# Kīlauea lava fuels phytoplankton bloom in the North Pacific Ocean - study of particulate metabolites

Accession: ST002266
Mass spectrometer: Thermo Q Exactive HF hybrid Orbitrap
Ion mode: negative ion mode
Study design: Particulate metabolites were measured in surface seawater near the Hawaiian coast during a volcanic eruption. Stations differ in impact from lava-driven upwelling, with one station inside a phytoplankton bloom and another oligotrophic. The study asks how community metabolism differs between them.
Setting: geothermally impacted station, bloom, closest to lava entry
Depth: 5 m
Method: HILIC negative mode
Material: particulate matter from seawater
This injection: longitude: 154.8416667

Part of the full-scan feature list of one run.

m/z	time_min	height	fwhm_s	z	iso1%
109.040	16.61	2.9e5	7	-	-
132.056	16.61	2.6e5	7	-	-
91.029	16.61	1.8e5	6	-	-
105.045	16.61	1.5e5	3	-	-
118.040	16.61	1.5e5	7	-	-
68.013	16.61	1.0e5	6	-	-
171.138	16.64	8.5e4	41	-	-
103.039	16.64	5.0e4	6	-	-
118.941	16.65	6.0e4	15	-	-
114.933	16.67	2.2e5	52	-	-
112.985	16.67	7.0e4	25	-	-
99.925	16.69	3.4e5	58	-	-
61.010	16.69	8.3e4	8	-	-
240.871	16.69	8.0e4	10	-	-
195.931	16.69	5.6e4	11	-	-
195.905	16.70	1.6e5	35	-	-
233.154	16.70	7.7e4	5	-	-
148.112	16.70	6.1e4	9	-	-
222.930	16.72	8.8e4	29	-	-
89.023	16.72	5.9e4	8	-	-
120.056	16.75	7.6e4	6	-	-
60.967	16.76	1.0e5	8	-	-
88.003	16.78	7.6e4	6	-	-
162.976	16.79	6.8e4	25	-	-
79.956	16.81	6.8e4	6	-	-
199.170	16.81	4.8e4	17	-	-
87.008	16.82	6.9e4	11	-	-
138.019	16.84	8.9e4	54	-	-
212.873	16.84	7.1e4	14	-	-
256.237	16.86	8.2e4	15	-	-
60.870	16.87	3.1e5	4	-	-
145.051	16.89	1.4e5	5	-	-
133.017	16.89	7.8e4	17	-	-
60.869	16.90	3.7e5	6	-	-
237.125	16.90	1.1e5	96	-	-
61.009	16.90	1.0e5	8	-	-
211.282	16.90	8.6e4	19	-	-
214.833	16.94	1.0e5	25	-	-
270.066	16.94	8.6e4	54	-	-
346.872	16.97	3.0e5	26	-	-
61.027	16.97	1.7e5	30	-	-
228.070	16.98	9.3e4	6	-	-
96.976	16.98	7.7e4	19	-	-
79.956	16.98	7.3e4	6	-	-
129.055	17.00	7.6e4	33	-	-
184.937	17.00	6.6e4	20	-	-
61.004	17.03	1.0e5	9	-	-
348.870	17.04	2.5e5	25	-	-
162.976	17.08	1.0e5	16	-	-
350.868	17.08	5.8e4	9	-	-
109.040	17.11	2.4e5	7	-	-
227.730	17.12	1.2e5	47	-	-
61.115	17.14	3.8e5	4	-	-
60.957	17.14	1.5e5	18	-	-
164.934	17.14	7.9e4	6	-	-
61.017	17.15	1.5e5	9	-	-
61.036	17.15	1.4e5	26	-	-
117.018	17.15	1.1e5	14	-	-
284.268	17.15	9.0e4	7	-	-
89.023	17.15	7.5e4	31	-	-
212.834	17.19	8.1e4	22	-	-
161.979	17.19	7.1e4	13	-	-
114.935	17.20	3.5e5	5	-	-
98.966	17.20	1.2e5	19	-	-
157.012	17.20	6.7e4	7	-	-
60.869	17.22	3.8e5	9	-	-
145.051	17.22	1.1e5	6	-	-
91.029	17.25	1.1e5	10	-	-
82.040	17.25	9.5e4	8	-	-
86.024	17.25	8.5e4	10	-	-
136.051	17.25	8.3e4	8	-	-
92.024	17.25	7.5e4	13	-	-
135.035	17.25	4.9e4	9	-	-
184.937	17.26	8.2e4	12	-	-
145.097	17.26	6.1e4	14	-	-
256.236	17.28	8.0e4	7	-	-
96.976	17.28	7.0e4	5	-	-
60.974	17.29	1.3e5	16	-	-
165.019	17.31	1.5e5	11	-	-
61.009	17.31	1.1e5	25	-	-
209.009	17.34	2.7e5	10	-	-
60.957	17.34	2.0e5	48	-	-
195.905	17.34	1.7e5	14	-	-
138.019	17.35	8.0e4	21	-	-
138.936	17.35	7.3e4	8	-	-
107.933	17.35	5.9e4	6	-	-
60.974	17.37	1.1e5	30	-	-
238.913	17.37	8.8e4	7	-	-
109.040	17.39	3.4e5	5	-	-
118.926	17.39	2.5e5	12	-	-
136.891	17.39	1.7e5	10	-	-
216.853	17.39	1.0e5	5	-	-
196.903	17.39	7.5e4	4	-	-
250.924	17.39	6.8e4	6	-	-
316.891	17.40	1.1e5	19	-	-
157.012	17.40	7.7e4	10	-	-
272.884	17.40	7.0e4	10	-	-
135.982	17.42	8.4e4	23	-	-
143.915	17.43	1.8e5	15	-	-
129.055	17.43	8.9e4	21	-	-
